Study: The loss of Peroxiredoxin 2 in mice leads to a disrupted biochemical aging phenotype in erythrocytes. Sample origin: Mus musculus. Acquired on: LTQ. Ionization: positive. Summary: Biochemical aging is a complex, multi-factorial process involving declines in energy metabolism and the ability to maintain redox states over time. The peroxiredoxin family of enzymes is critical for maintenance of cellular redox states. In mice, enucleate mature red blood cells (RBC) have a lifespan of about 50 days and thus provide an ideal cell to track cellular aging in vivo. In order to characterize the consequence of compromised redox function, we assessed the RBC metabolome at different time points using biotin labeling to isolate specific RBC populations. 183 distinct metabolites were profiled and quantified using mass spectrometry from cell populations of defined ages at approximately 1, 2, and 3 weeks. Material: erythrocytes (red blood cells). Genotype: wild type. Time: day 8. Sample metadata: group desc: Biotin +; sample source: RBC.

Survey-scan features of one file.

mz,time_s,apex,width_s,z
482.1,374,1.5e4,4,-
507.4,374,1.5e4,7,-
415.3,374,1.5e4,10,-
275.2,374,1.4e4,6,-
379.2,374,1.3e4,6,-
524.3,374,1.2e4,2,-
821.4,374,1.2e4,6,-
674.1,374,1.0e4,4,-
592.3,374,9.0e3,4,-
935.7,374,8.3e3,3,-
834.4,374,5.3e4,5,-
392.1,374,5.1e4,15,-
440.2,374,4.9e4,5,-
438.4,374,4.5e4,2,-
280.1,374,4.2e4,12,-
408.5,374,3.7e4,11,-
333.8,374,3.1e4,8,-
406.4,374,2.9e4,5,-
362.2,374,2.8e4,6,-
850.3,374,2.6e4,4,-
610.2,374,2.5e4,8,-
431.4,374,2.4e4,4,-
533.9,374,2.2e4,4,-
405.3,374,2.2e4,5,-
552.2,374,2.2e4,5,-
556.1,374,2.1e4,4,-
491.1,374,2.0e4,6,-
517.1,374,1.9e4,6,-
346.0,374,1.6e4,11,-
874.3,374,1.6e4,4,1
458.1,374,1.6e4,5,-
686.2,374,1.5e4,5,-
538.3,374,1.5e4,2,-
459.1,374,1.4e4,4,-
622.6,374,1.4e4,6,-
388.4,374,1.3e4,5,-
920.5,374,1.1e4,7,-
899.6,374,1.1e4,4,-
574.1,374,9.3e3,4,-
522.0,374,8.1e3,2,-
422.3,375,6.5e4,4,-
792.5,375,6.1e4,5,-
179.1,375,5.1e4,10,-
478.9,375,4.1e4,4,-
863.0,375,4.0e4,4,1
519.1,375,3.5e4,4,1
461.3,375,3.1e4,3,-
268.2,375,2.9e4,6,-
531.7,375,2.8e4,4,-
255.1,375,2.7e4,19,-
498.4,375,2.6e4,3,-
533.3,375,2.5e4,3,-
658.2,375,2.3e4,4,-
264.1,375,2.3e4,4,-
889.7,375,2.3e4,6,-
429.0,375,1.7e4,4,-
904.5,375,1.7e4,2,-
744.3,375,1.7e4,4,-
512.3,375,1.2e4,9,-
708.0,375,8.2e3,4,-
477.8,375,6.5e4,3,-
205.9,375,5.7e4,3,-
824.5,375,5.2e4,4,-
224.0,375,5.0e4,33,-
827.5,375,4.7e4,4,-
303.8,375,4.3e4,15,-
432.6,375,4.3e4,5,-
503.3,375,4.1e4,5,-
322.6,375,3.0e4,6,-
311.2,375,2.5e4,2,-
345.2,375,2.1e4,5,-
630.2,375,2.0e4,3,-
843.6,375,2.0e4,3,1
866.4,375,2.0e4,9,-
464.0,375,1.9e4,4,-
644.3,375,1.8e4,4,-
902.5,375,1.7e4,6,-
531.2,375,1.7e4,6,-
778.3,375,1.6e4,3,-
327.4,375,1.5e4,2,-
249.1,375,1.5e4,4,-
371.4,375,1.5e4,4,-
897.9,375,1.4e4,2,-
444.4,375,1.4e4,4,-
877.3,375,1.4e4,5,-
452.1,375,1.3e4,8,-
664.3,375,1.2e4,3,-
532.2,375,1.2e4,4,-
475.1,375,9.3e3,5,-
652.7,375,9.1e3,2,-
537.0,375,7.7e3,5,-
477.9,376,5.7e4,4,-
223.1,376,4.1e4,29,-
833.2,376,3.7e4,4,-
384.3,376,3.3e4,7,-
890.4,376,3.1e4,5,-
739.3,376,2.8e4,2,1
586.2,376,2.6e4,4,-
308.1,376,2.5e4,6,-
270.1,376,2.2e4,4,-
542.3,376,2.2e4,6,-
271.1,376,2.2e4,13,-
800.0,376,2.2e4,4,-
609.2,376,2.1e4,7,-
760.2,376,2.1e4,3,-
377.2,376,2.1e4,6,-
913.5,376,1.8e4,2,-
548.3,376,1.7e4,3,-
521.0,376,1.5e4,3,-
430.2,376,1.5e4,3,-
714.4,376,1.5e4,3,-
277.0,376,1.5e4,4,-
366.2,376,1.1e4,2,-
713.5,376,9.6e3,2,-
793.5,376,4.1e4,3,-
520.3,376,2.8e4,4,1
415.5,376,2.4e4,6,-
258.1,376,2.2e4,16,-
380.2,376,2.1e4,6,-
679.9,376,2.1e4,2,-
451.1,376,2.0e4,2,-
611.0,376,1.9e4,2,-
361.3,376,1.8e4,2,-
506.3,376,1.7e4,9,-
800.4,376,1.7e4,2,-
524.5,376,1.5e4,4,-
601.1,376,1.5e4,3,-
717.2,376,1.5e4,3,-
873.2,376,1.4e4,5,-
769.6,376,1.3e4,3,-
775.4,376,1.3e4,4,-
346.4,376,1.3e4,7,-
352.1,376,1.2e4,2,-
556.8,376,1.1e4,3,-
901.2,376,9.5e3,3,-
649.5,376,9.1e3,3,-
472.1,376,7.6e3,6,-
928.0,376,7.6e3,3,-
302.6,376,6.6e4,12,-
406.6,376,3.8e4,1,-
323.5,376,3.3e4,4,-
450.1,376,3.2e4,6,-
742.5,376,3.2e4,2,-
540.2,376,2.8e4,3,-
836.0,376,2.8e4,6,-
291.1,376,2.0e4,6,-
248.0,376,2.0e4,4,-
541.3,376,1.9e4,2,-
822.0,376,1.9e4,4,-
357.3,376,1.8e4,8,-
267.2,376,1.8e4,15,-
504.4,376,1.7e4,4,-
918.2,376,1.6e4,4,-
558.4,376,1.5e4,4,-
463.5,376,1.5e4,3,-
754.3,376,1.3e4,5,-
869.9,376,1.2e4,3,-
780.7,376,1.2e4,2,-
522.3,376,1.1e4,3,-
347.1,376,1.1e4,9,-
673.4,376,1.0e4,4,-
689.8,376,8.8e3,3,-
433.3,377,6.7e4,5,-
804.6,377,5.2e4,6,-
476.3,377,2.8e4,3,-
750.4,377,2.6e4,4,-
405.7,377,2.3e4,2,-
301.1,377,2.1e4,21,-
263.1,377,1.9e4,8,-
358.6,377,1.9e4,4,-
245.1,377,1.9e4,6,-
455.5,377,1.9e4,2,-
587.2,377,1.5e4,2,-
349.2,377,1.4e4,6,-
532.7,377,1.4e4,8,-
374.3,377,1.3e4,9,-
509.5,377,1.3e4,6,-
698.5,377,1.0e4,3,-
501.2,377,6.9e3,3,-
428.1,377,2.7e4,4,-
399.3,377,2.6e4,7,-
287.1,377,2.6e4,16,-
256.2,377,2.5e4,16,-
807.7,377,2.4e4,3,-
456.2,377,2.2e4,6,-
404.5,377,2.1e4,4,-
702.3,377,2.1e4,5,-
393.1,377,1.9e4,3,-
265.1,377,1.5e4,22,-
502.0,377,1.3e4,3,-
489.2,377,9.8e3,2,-
570.5,377,7.9e3,4,-
329.9,377,5.5e4,18,-
835.2,377,4.9e4,6,-
320.8,377,3.4e4,6,-
220.0,377,3.1e4,16,-
191.1,377,2.9e4,11,-
221.0,377,1.9e4,24,-
335.0,377,1.2e4,4,-
800.9,377,1.1e4,3,-
